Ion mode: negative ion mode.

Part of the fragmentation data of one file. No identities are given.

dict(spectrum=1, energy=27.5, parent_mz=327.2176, mz=[327.217,73.028,253.181,171.102,309.207,273.185,137.096,71.012,291.197,254.185], h=[100,29,20,8,4,3,2,2,2,2])

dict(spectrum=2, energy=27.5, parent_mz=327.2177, mz=[171.102,327.217,137.096,201.112,309.207,119.085,69.033,125.096,291.196], h=[100,61,32,22,9,8,7,6,5])

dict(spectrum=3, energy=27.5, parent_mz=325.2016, mz=[325.202,201.112,171.102,185.118,111.080,197.118,59.012,123.080,213.113,289.181], h=[100,100,77,58,57,41,25,23,20,19])

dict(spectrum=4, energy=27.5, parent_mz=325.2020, mz=[325.202,197.118,211.133,109.065,233.116,59.013,71.049,237.150,169.122,97.065], h=[100,79,63,44,19,11,11,10,9,9])

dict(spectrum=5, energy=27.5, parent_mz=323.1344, mz=[59.012,71.012,323.135,89.023,101.023,119.034,113.023,85.028,58.005], h=[100,48,38,38,25,16,16,10,5])

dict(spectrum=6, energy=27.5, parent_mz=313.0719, mz=[121.028,313.072,225.055,181.065], h=[100,13,7,5])

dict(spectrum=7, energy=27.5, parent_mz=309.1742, mz=[309.174,96.959,79.956], h=[100,94,9])

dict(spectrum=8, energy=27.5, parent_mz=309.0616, mz=[134.036,133.013,193.050,115.003,71.013,117.034,135.039,149.060], h=[100,82,71,40,25,5,4,4])

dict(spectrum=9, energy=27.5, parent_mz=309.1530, mz=[180.042,148.052,265.217,179.016,181.045], h=[100,59,32,9,4])

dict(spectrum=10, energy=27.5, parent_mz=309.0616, mz=[193.050,134.036,71.013,115.003,149.060,117.034,133.013,178.026,194.053,59.012], h=[100,96,26,12,10,8,7,7,5,4])

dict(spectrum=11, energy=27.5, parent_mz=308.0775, mz=[134.036,308.078,149.060,114.019,192.066,115.003,193.050,71.013,132.029,246.077], h=[100,65,58,33,33,32,32,22,14,13])

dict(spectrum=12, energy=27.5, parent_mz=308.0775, mz=[146.045,128.034,161.024,102.055,135.044,308.077,172.024,134.036,132.029,133.029], h=[100,50,36,36,35,21,8,8,7,6])

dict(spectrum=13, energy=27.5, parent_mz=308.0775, mz=[132.029,88.039,134.036,115.003,308.078,149.060,114.019,71.012,193.050], h=[100,26,12,11,10,6,5,5,4])

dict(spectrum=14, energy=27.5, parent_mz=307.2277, mz=[307.228,70.855,110.853,170.028], h=[100,2,1,1])

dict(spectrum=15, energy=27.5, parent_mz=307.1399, mz=[307.140,145.086,59.012,71.013,99.080,89.023,101.023,119.034,113.023,85.028], h=[100,60,46,24,21,20,16,8,8,6])

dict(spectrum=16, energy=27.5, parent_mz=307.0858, mz=[307.085,209.118,80.964,79.956,96.959,227.128,210.121,83.049,163.112,207.102], h=[100,78,50,39,28,18,5,5,4,4])

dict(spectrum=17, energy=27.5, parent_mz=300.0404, mz=[79.956,63.943,220.083,143.901,300.040,188.111,283.995,229.013], h=[100,63,48,38,24,16,5,4])

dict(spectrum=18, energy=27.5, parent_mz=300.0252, mz=[300.027,271.025,255.030,243.030,227.034,272.029,148.016,199.039,108.020,215.034], h=[100,90,39,24,8,7,5,5,5,4])

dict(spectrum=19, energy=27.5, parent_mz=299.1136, mz=[59.013,89.023,71.012,119.049,101.023,119.034,113.023,85.028,270.989,72.992], h=[100,89,69,48,44,40,29,10,7,7])

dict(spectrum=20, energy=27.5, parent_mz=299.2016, mz=[299.201,59.012,217.002,174.992], h=[100,2,2,1])

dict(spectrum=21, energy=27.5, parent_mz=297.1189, mz=[59.012,89.023,71.013,297.119,101.023,135.065,119.034,113.023,161.045,179.055], h=[100,46,43,29,29,20,18,17,16,14])

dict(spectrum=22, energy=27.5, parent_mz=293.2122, mz=[293.212,113.096,275.202,171.101,57.033,68.024,69.995,59.012,195.138,121.101], h=[100,19,12,8,7,4,3,3,3,3])

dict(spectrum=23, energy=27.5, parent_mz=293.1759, mz=[221.154,236.105,220.146,205.123,71.013,293.176,192.115,222.157,177.091,68.024], h=[100,72,50,9,8,7,6,6,5,5])

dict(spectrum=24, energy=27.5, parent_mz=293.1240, mz=[293.124,131.070,59.012,71.012,89.023,85.065,101.023,113.023,119.034,85.028], h=[100,50,42,21,16,16,10,6,5,5])

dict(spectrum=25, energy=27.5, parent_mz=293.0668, mz=[145.029,117.033,68.024,71.012,119.049,147.029,72.992,87.008,146.032,163.039], h=[100,23,13,13,8,7,5,5,5,4])

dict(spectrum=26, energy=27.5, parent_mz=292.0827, mz=[119.049,146.045,128.034,102.055,145.029,292.082,163.039,117.033,202.087], h=[100,66,43,32,27,12,11,6,5])

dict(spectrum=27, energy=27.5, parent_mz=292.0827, mz=[119.049,146.045,145.029,128.034,102.055,292.083,163.039,202.087,117.034], h=[100,30,22,20,15,12,10,5,4])

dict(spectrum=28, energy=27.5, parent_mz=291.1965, mz=[291.197,185.118,121.101,125.096,197.118,57.033,211.133,273.186,97.065,209.118], h=[100,16,16,7,4,2,2,2,2,2])

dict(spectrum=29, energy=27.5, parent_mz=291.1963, mz=[171.102,291.196,137.096], h=[100,16,5])

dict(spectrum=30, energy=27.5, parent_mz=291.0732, mz=[112.936,68.024], h=[100,20])

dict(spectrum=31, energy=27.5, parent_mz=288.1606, mz=[288.161,136.039,134.024,59.013,135.032,109.028,108.044,176.035,93.033,137.023], h=[100,38,36,9,9,7,6,4,2,2])

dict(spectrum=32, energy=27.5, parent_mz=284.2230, mz=[74.023,284.223], h=[100,41])

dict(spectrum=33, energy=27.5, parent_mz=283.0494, mz=[102.985,58.995,283.050,71.012,87.007,59.013,161.045,101.023,249.062,89.023], h=[100,21,18,13,11,10,6,6,5,5])

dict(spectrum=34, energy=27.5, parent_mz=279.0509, mz=[163.039,119.049,71.013,115.003], h=[100,53,18,8])

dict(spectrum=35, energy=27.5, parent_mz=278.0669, mz=[132.029,88.039,119.049,115.003,278.067,163.039,114.019], h=[100,23,14,11,7,5,4])

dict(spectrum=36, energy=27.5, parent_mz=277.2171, mz=[277.217,59.012,233.227], h=[100,1,1])

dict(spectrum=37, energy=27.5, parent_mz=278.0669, mz=[119.049,278.067,163.039,162.055,115.003,114.019,132.029,71.012,93.033,145.029], h=[100,45,29,29,24,23,21,13,9,8])

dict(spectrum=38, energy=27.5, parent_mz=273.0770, mz=[273.077,125.023,169.013,140.011,111.008], h=[100,98,90,7,5])

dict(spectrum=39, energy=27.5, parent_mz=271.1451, mz=[271.145,148.076,162.055,146.060,124.076,178.050,150.055,120.081,134.060,109.028], h=[100,37,35,12,8,8,3,3,3,2])

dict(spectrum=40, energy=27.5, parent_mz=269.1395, mz=[59.013,269.139,209.118,207.138,165.128,251.128,225.149,99.044,186.955], h=[100,63,19,15,10,9,8,5,4])

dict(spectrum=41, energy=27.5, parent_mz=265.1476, mz=[96.959,265.148], h=[100,78])

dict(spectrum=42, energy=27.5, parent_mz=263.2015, mz=[263.201,59.012,70.084,71.012,245.190,219.211,129.928,261.186], h=[100,3,2,1,1,1,1,1])

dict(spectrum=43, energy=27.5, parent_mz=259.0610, mz=[259.061,168.005,140.010,139.003,111.008,136.987,124.015,127.003,110.000,72.992], h=[100,41,29,18,18,14,10,7,3,2])

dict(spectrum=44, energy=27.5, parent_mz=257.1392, mz=[59.012,257.139], h=[100,24])

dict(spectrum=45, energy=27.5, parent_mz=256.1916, mz=[74.023,256.192], h=[100,38])

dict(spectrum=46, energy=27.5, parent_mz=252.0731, mz=[79.956,252.073,188.111], h=[100,37,9])

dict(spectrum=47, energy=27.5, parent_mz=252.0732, mz=[79.956,252.073,188.111], h=[100,35,8])

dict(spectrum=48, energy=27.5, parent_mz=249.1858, mz=[249.186,59.012,205.160,205.195,231.175,71.012,65.002,90.929], h=[100,4,4,2,1,1,1,1])

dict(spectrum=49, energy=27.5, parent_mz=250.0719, mz=[132.029,88.039,250.071,115.003,71.013,114.019], h=[100,74,16,13,7,4])

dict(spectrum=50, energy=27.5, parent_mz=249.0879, mz=[144.045,190.050,146.060,118.065,128.050,131.037,172.039,58.028,145.048,92.049], h=[100,62,42,17,14,14,9,6,5,5])

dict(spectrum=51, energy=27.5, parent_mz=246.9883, mz=[246.988,202.998,147.008,175.003,119.013,91.018,204.001], h=[100,67,32,17,13,13,4])

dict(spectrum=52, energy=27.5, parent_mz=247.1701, mz=[247.170,220.170,231.139,184.001], h=[100,1,1,1])

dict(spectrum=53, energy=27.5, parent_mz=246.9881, mz=[246.988,202.998,147.008,175.003,119.013,91.018,204.002], h=[100,61,32,15,13,12,4])

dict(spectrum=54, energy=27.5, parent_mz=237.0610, mz=[87.007,129.018,237.061], h=[100,15,5])

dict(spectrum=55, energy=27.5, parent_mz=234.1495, mz=[234.149,59.012,218.119,207.138,60.016,68.024,71.013,179.070,207.952], h=[100,9,2,1,1,1,1,1,1])

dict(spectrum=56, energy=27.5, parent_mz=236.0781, mz=[63.961,116.053,79.956,188.111,172.133], h=[100,35,35,22,5])

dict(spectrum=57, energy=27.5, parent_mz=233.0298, mz=[59.012,71.013,173.045,104.034,160.917,111.008,87.007,129.018,93.034,104.927], h=[100,38,21,21,21,16,15,15,13,13])

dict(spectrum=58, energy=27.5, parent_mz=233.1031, mz=[217.072,233.103,149.009,59.013,218.073,134.993,74.989,93.000,150.008,161.063], h=[100,90,73,56,10,7,5,5,5,5])

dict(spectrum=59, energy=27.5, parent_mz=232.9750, mz=[59.012,188.985,232.974], h=[100,10,5])

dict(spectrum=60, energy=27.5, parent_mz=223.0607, mz=[149.023,164.047,208.037,121.028,223.061,193.014,179.070,163.040,152.011,93.033], h=[100,57,33,31,27,24,7,7,7,6])
